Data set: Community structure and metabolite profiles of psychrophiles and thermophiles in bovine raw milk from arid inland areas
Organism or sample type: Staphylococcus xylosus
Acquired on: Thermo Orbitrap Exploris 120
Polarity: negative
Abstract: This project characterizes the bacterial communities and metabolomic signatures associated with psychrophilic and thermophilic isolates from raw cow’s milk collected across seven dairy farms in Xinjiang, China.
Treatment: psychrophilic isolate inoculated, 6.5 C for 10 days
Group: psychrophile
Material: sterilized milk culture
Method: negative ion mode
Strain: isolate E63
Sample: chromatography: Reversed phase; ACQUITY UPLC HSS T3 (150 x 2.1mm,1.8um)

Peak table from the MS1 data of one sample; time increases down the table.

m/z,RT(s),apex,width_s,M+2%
177.0924,331,1.0e5,3,-
191.1081,331,5.9e4,3,-
379.1567,331,5.5e4,2,-
671.2632,331,4.5e4,5,-
396.1468,331,4.2e4,2,-
321.2207,331,3.4e4,2,-
459.2027,331,2.7e4,2,-
212.1043,331,2.2e4,21,-
329.1532,331,2.1e4,11,-
429.1989,331,2.0e4,3,-
531.1188,331,2.0e4,5,-
277.1451,331,1.5e4,4,-
198.9888,331,1.4e4,6,-
404.1049,331,1.3e4,2,-
277.1814,332,8.3e4,4,-
644.9620,332,6.3e4,2,-
599.0443,332,5.0e4,43,-
451.0870,332,4.4e4,2,-
369.1281,332,3.3e4,5,-
426.2010,332,3.0e4,14,-
501.0559,332,1.8e5,28,-
714.3117,332,6.1e4,5,-
503.0562,332,4.6e4,21,-
235.0406,332,4.5e4,2,-
977.2154,332,3.8e4,2,-
386.2553,332,3.7e4,4,-
801.1718,332,2.3e4,6,-
807.5940,332,1.9e4,2,-
425.1104,332,1.9e4,2,-
747.5673,332,1.9e4,2,-
766.5400,332,1.6e4,6,-
691.3610,332,9.2e4,3,33
279.1641,332,2.5e4,1,-
793.2861,332,2.1e4,2,-
384.3573,332,2.0e4,4,-
586.0827,332,1.9e4,9,-
377.2895,332,1.9e4,14,-
449.3131,332,1.9e4,3,-
989.5870,332,1.9e4,2,-
623.0419,332,1.8e4,3,-
194.8561,332,1.7e4,3,-
199.1344,332,1.5e4,3,-
225.0560,332,5.3e4,3,-
705.3764,332,3.9e4,4,-
334.0513,332,2.2e4,36,-
691.5384,332,2.2e4,3,-
715.5129,332,1.7e4,4,-
827.5661,332,1.6e4,4,-
762.1352,332,1.4e4,3,-
166.9989,332,1.4e4,2,-
485.3282,333,4.6e4,3,-
221.1218,333,1.8e4,3,-
515.1235,333,1.7e4,13,-
619.2765,333,1.6e4,3,-
118.9271,333,8.0e4,3,-
929.1969,333,7.7e4,2,-
236.1084,333,3.9e4,4,-
199.8514,333,3.6e4,18,-
318.8880,333,3.6e4,46,-
394.1524,333,4.3e4,2,-
672.2647,333,2.2e4,4,-
450.1668,333,1.6e4,2,-
789.2915,334,9.1e4,2,52
407.0877,334,4.0e4,24,-
375.2757,334,4.0e4,5,-
281.1256,334,3.5e4,2,-
300.2550,334,3.5e4,3,-
377.0862,334,3.1e4,25,-
483.1403,334,2.9e4,2,-
256.0727,334,2.4e4,20,-
921.5236,334,2.4e4,3,-
177.0408,334,2.2e4,6,-
137.9869,334,2.0e4,1,-
409.0998,334,1.3e5,2,-
669.2673,334,1.2e5,2,-
437.0567,334,8.6e4,3,-
553.1782,334,8.2e4,30,-
771.2810,334,7.6e4,2,42
877.4987,334,4.6e4,3,-
377.1621,334,4.2e4,2,-
367.1334,334,4.1e4,2,-
729.2343,334,3.2e4,2,-
439.0527,334,2.4e4,4,-
257.1763,334,2.3e4,3,-
239.9133,334,2.1e4,8,-
701.5349,334,2.0e4,3,-
441.1928,334,1.9e4,4,-
193.0357,334,1.4e4,3,-
427.0780,334,7.6e4,3,-
639.0019,334,3.2e4,22,-
519.0149,334,3.2e4,2,-
649.0911,334,2.0e4,3,-
406.9785,334,1.7e4,3,-
464.0748,334,1.1e5,3,-
183.0303,334,2.4e4,36,-
215.8773,334,2.2e4,3,-
457.2510,334,2.2e4,5,-
356.3258,334,2.0e4,5,-
466.0291,334,1.9e4,3,-
597.2276,334,1.8e4,2,-
648.0934,334,1.4e4,2,-
209.0611,335,6.4e4,5,-
345.0408,335,5.1e4,2,-
651.4353,335,3.9e4,5,-
561.0243,335,3.8e4,17,-
116.0356,335,1.8e4,3,-
534.1393,335,1.8e4,2,-
597.3784,335,1.7e4,3,-
359.0845,335,1.1e5,36,-
111.0091,335,1.8e4,3,-
637.2869,335,1.6e4,3,-
623.2575,335,1.5e4,3,-
803.5656,335,1.4e4,2,-
344.0568,335,9.2e4,3,-
121.9999,335,2.2e4,27,-
643.3844,336,9.7e4,3,-
502.0567,336,8.2e4,25,-
633.3554,336,6.3e4,3,-
619.0899,336,2.9e4,2,-
635.3541,336,2.8e4,2,-
827.1645,336,2.7e4,3,-
183.0051,336,2.2e4,5,-
355.2243,336,2.0e4,5,-
475.0363,336,1.5e4,4,-
495.2743,336,1.4e4,2,-
335.0520,336,7.2e4,3,-
487.3437,336,3.1e4,3,-
600.0444,336,2.4e4,26,-
166.0513,336,2.3e4,6,-
555.2849,336,2.0e4,1,-
159.0303,336,2.0e4,3,-
635.4182,336,1.9e4,3,-
567.3508,336,1.6e4,4,-
437.2222,336,1.7e5,2,-
865.1844,336,3.0e4,6,-
552.1820,336,2.4e4,16,-
180.0670,336,2.2e4,6,-
115.0403,336,2.2e4,3,-
466.0570,336,1.7e4,3,-
269.2128,337,1.8e5,7,-
927.0902,337,2.4e4,1,-
385.3080,337,2.4e4,3,-
201.0349,337,1.4e4,2,-
198.9889,337,1.4e4,3,-
566.3479,337,3.8e4,16,-
346.1777,337,3.8e4,2,-
173.9578,337,2.3e4,2,-
201.9065,337,2.1e4,34,-
196.8535,337,2.1e4,6,-
345.0605,337,2.0e4,2,-
288.0451,337,1.6e4,4,-
993.2088,337,3.5e4,2,-
433.1938,337,2.4e4,26,-
529.0573,337,2.3e4,2,-
158.0826,337,2.0e4,3,-
419.0510,337,1.9e4,3,-
114.9367,337,1.8e4,4,-
154.9989,337,1.6e4,3,-
728.3266,337,1.5e4,3,-
199.1344,337,1.4e4,3,-
433.2369,337,5.0e4,5,-
218.9637,337,4.5e4,9,-
198.0677,337,2.7e4,1,-
461.0077,337,1.5e4,1,-
419.3021,338,3.6e4,3,-
826.1480,338,2.1e4,4,-
515.0607,338,1.9e4,6,-
174.8873,338,1.8e4,2,-
588.1266,338,1.8e4,2,-
669.4519,338,1.7e4,2,-
501.3229,338,6.0e4,3,-
763.1520,338,3.2e4,6,-
329.1533,338,2.3e4,3,-
614.1449,338,2.1e4,2,-
635.1533,338,2.0e4,10,-
146.9615,338,1.9e4,5,-
431.2656,338,1.8e4,2,-
143.0353,338,1.7e4,3,-
191.1083,338,1.5e4,1,-
794.5493,338,1.5e4,4,-
356.1723,338,1.5e4,4,-
649.1268,338,3.8e4,2,-
214.8330,338,2.3e4,8,-
510.1034,338,1.6e4,5,-
146.9662,339,2.4e4,6,-
543.2897,339,2.0e4,1,-
405.2318,339,1.7e4,3,-
393.1014,339,1.6e4,5,-
101.9341,339,1.5e5,8,-
239.0719,339,5.8e4,5,-
342.2653,339,3.7e4,3,-
399.0557,339,3.7e4,24,-
890.5000,339,2.5e4,2,-
674.4839,339,2.3e4,9,-
116.9343,339,2.2e4,5,-
337.1981,339,2.2e4,2,-
200.8593,339,2.2e4,7,-
215.0332,339,1.8e4,5,-
398.0588,339,8.4e4,22,-
615.3543,339,7.2e4,4,-
300.2549,339,2.7e4,5,-
721.1012,339,2.3e4,3,-
849.5994,339,2.3e4,8,-
370.2447,339,2.1e4,8,-
549.0744,339,1.9e4,2,-
375.2572,339,1.8e4,2,-
173.0822,339,1.4e4,3,-
547.0684,339,1.6e5,4,-
648.0941,339,2.3e4,3,-
421.9806,339,2.0e4,1,-
686.4763,339,2.0e4,2,-
580.0353,340,1.1e5,44,-
304.0444,340,7.5e4,2,-
459.2036,340,5.5e4,2,-
555.2857,340,4.6e4,2,-
196.9847,340,2.6e4,6,-
701.5342,340,2.5e4,3,-
856.6077,340,2.3e4,9,-
515.2174,340,2.0e4,4,-
508.3506,340,2.0e4,3,-
731.5442,340,1.9e4,9,-
821.6338,340,1.9e4,2,-
159.0302,340,1.9e4,2,-
182.0097,340,1.8e4,1,-
255.9685,340,1.6e4,6,-
394.0179,340,1.6e4,2,-
210.0775,340,1.6e4,2,-
151.0404,340,1.6e4,2,-
258.0236,340,1.5e4,2,-
457.0253,340,1.2e5,34,-
315.2548,340,6.6e4,3,-
697.3920,340,3.3e4,3,-
642.3737,340,2.9e4,3,-
824.5810,340,2.7e4,4,-
533.3146,340,2.1e4,2,-
360.2760,340,1.9e4,2,-
743.5457,340,1.9e4,6,-
625.3839,340,1.9e4,2,-
361.0814,340,1.7e4,2,-
201.0349,340,1.6e4,2,-
548.0719,340,5.8e4,3,-
125.9004,340,5.8e4,86,-
299.2234,340,2.8e4,8,-
154.9989,340,1.8e4,2,-
515.1112,340,1.7e4,3,-
116.0356,340,1.7e4,2,-
393.0173,341,6.7e4,43,-
395.2444,341,5.9e4,2,-
833.3186,341,5.8e4,2,41
616.3578,341,3.6e4,3,-
713.2936,341,3.3e4,2,-
411.1599,341,3.0e4,2,-
196.8535,341,2.2e4,7,-
925.5547,341,2.2e4,3,-
617.3520,341,2.2e4,3,-
337.1852,341,2.1e4,8,-
816.5744,341,1.8e4,3,-
312.0957,341,1.8e4,2,-
453.1263,341,8.4e4,2,-
313.0722,341,6.7e4,3,-
815.3061,341,4.6e4,2,-
463.3286,341,3.4e4,4,-
527.3194,341,2.3e4,4,-
112.0519,341,2.1e4,6,-
562.3085,341,1.9e4,3,-
564.3463,341,1.7e4,2,-
215.8772,341,1.6e4,4,-
213.0260,341,1.6e4,2,-
501.0698,341,1.2e5,3,-
491.0908,341,9.8e4,2,-
578.3129,341,9.8e4,3,40
660.2729,341,6.1e4,3,-
605.3318,341,5.3e4,2,-
705.3760,341,3.4e4,4,-
431.2216,341,2.8e4,2,-
155.9942,341,2.3e4,27,-
619.2753,341,2.3e4,3,-
459.3702,341,2.2e4,1,-
654.1642,341,2.1e4,5,-
112.9883,341,2.1e4,28,-
182.9938,341,1.7e4,4,-
647.3149,341,1.5e4,2,-
313.2392,342,1.1e5,4,-
583.0284,342,8.7e4,3,-
542.3355,342,5.6e4,2,-
588.3411,342,3.2e4,3,-
310.2113,342,3.0e4,6,-
421.1884,342,2.5e4,2,-
891.1772,342,2.3e4,1,-
694.9584,342,2.2e4,2,-
669.4520,342,2.1e4,3,-
597.3134,342,1.9e4,4,-
375.2755,342,1.8e4,4,-
582.0341,342,2.8e4,23,-
349.0085,342,2.2e4,12,-
552.1817,342,2.1e4,5,-
183.1029,342,1.6e4,2,-
116.9221,342,1.5e4,2,-
334.1091,342,5.4e4,2,-
930.6100,342,2.4e4,10,-
835.6204,342,2.1e4,8,-
635.1536,342,2.1e4,3,-
586.0826,342,2.0e4,4,-
669.0868,342,2.0e4,2,-
597.0458,342,1.2e5,47,-
393.1724,342,5.2e4,3,-
827.5651,342,2.4e4,10,-
686.2789,342,2.3e4,2,-
849.5994,342,2.2e4,2,-
674.5159,342,2.1e4,10,-
727.3243,343,1.9e5,3,26
425.1098,343,1.5e5,3,-
320.0393,343,1.2e5,3,-
805.3019,343,4.9e4,4,40
383.1434,343,4.3e4,3,-
301.2390,343,3.3e4,10,-
685.2771,343,3.0e4,2,-
465.1044,343,2.9e4,2,-
499.1501,343,2.2e4,2,-
196.9847,343,1.8e4,2,-
299.0271,343,4.4e4,3,-
507.3547,343,3.7e4,3,-
475.1157,343,3.3e4,2,-
256.0943,343,3.3e4,8,-
481.3316,343,2.2e4,2,-
581.4353,343,2.2e4,4,-
657.4609,343,2.9e4,3,-
191.1081,343,2.4e4,6,-
903.5129,343,2.3e4,2,-
291.0006,344,6.7e4,2,-
598.0465,344,5.8e4,30,-
483.0483,344,3.0e4,26,-
787.2910,344,2.8e4,4,-
653.2727,344,5.9e4,2,-
239.0719,344,4.4e4,6,-
361.1667,344,3.1e4,2,-
875.4831,344,2.7e4,2,-
356.3258,344,2.7e4,3,-
115.0404,344,2.5e4,4,-
158.0826,344,2.4e4,8,-
312.2267,344,2.1e4,1,-
467.1462,344,2.1e4,1,-
159.0302,344,1.9e4,4,-
116.9343,344,1.9e4,2,-
623.2590,344,1.9e4,1,-
316.7797,344,1.7e4,2,-
817.5214,344,1.4e4,2,-
393.1049,344,1.5e5,2,-
773.2965,344,1.5e5,2,34
483.2741,344,8.2e4,2,-
713.2389,344,4.0e4,2,-
131.0353,344,3.6e4,4,-
637.2874,344,2.6e4,8,-
211.0988,344,2.3e4,3,-
441.1928,344,2.3e4,9,-
625.4554,344,2.2e4,2,-
270.9767,344,1.8e4,1,-
755.2863,344,1.2e5,2,38
755.1107,344,3.4e4,2,-
351.1382,344,3.0e4,2,-
378.1572,344,2.7e4,2,-
543.2896,344,2.6e4,4,-
255.1971,344,2.5e4,15,-
531.1187,344,2.4e4,5,-
655.2713,344,2.1e4,1,-
482.0471,345,8.5e4,34,-
799.3667,345,8.4e4,2,32
311.2235,345,7.1e4,6,-
138.9710,345,2.7e4,17,-
152.0357,345,2.2e4,2,-
583.3321,345,8.6e4,3,-
555.3316,345,5.9e4,2,-
827.1641,345,3.6e4,5,-
127.8976,345,2.2e4,11,-
527.0919,345,2.0e4,4,-
582.0336,345,1.8e4,2,-
101.9340,345,1.9e5,7,-
577.0508,345,1.6e5,31,-
309.2078,345,1.2e5,3,-
497.1525,345,5.3e4,2,-
877.3431,345,3.3e4,2,-
237.9168,345,3.3e4,4,-
859.3318,345,3.2e4,1,-
419.0513,345,2.4e4,7,-
313.1816,345,2.4e4,3,-
657.0126,346,3.4e4,30,-
325.1519,346,2.9e4,2,-
250.1241,346,2.9e4,4,-
930.6107,346,2.7e4,2,-
142.0513,346,2.4e4,2,-
239.9133,346,1.9e4,3,-
405.2318,346,1.9e4,3,-
437.2223,346,1.7e5,2,-
531.2972,346,5.6e4,2,-
193.0874,346,2.2e4,4,-
409.2356,346,1.7e5,4,-
293.2128,346,6.4e4,8,-
463.0964,346,4.7e4,17,-
823.3673,346,4.6e4,2,-
545.0789,346,3.3e4,9,-
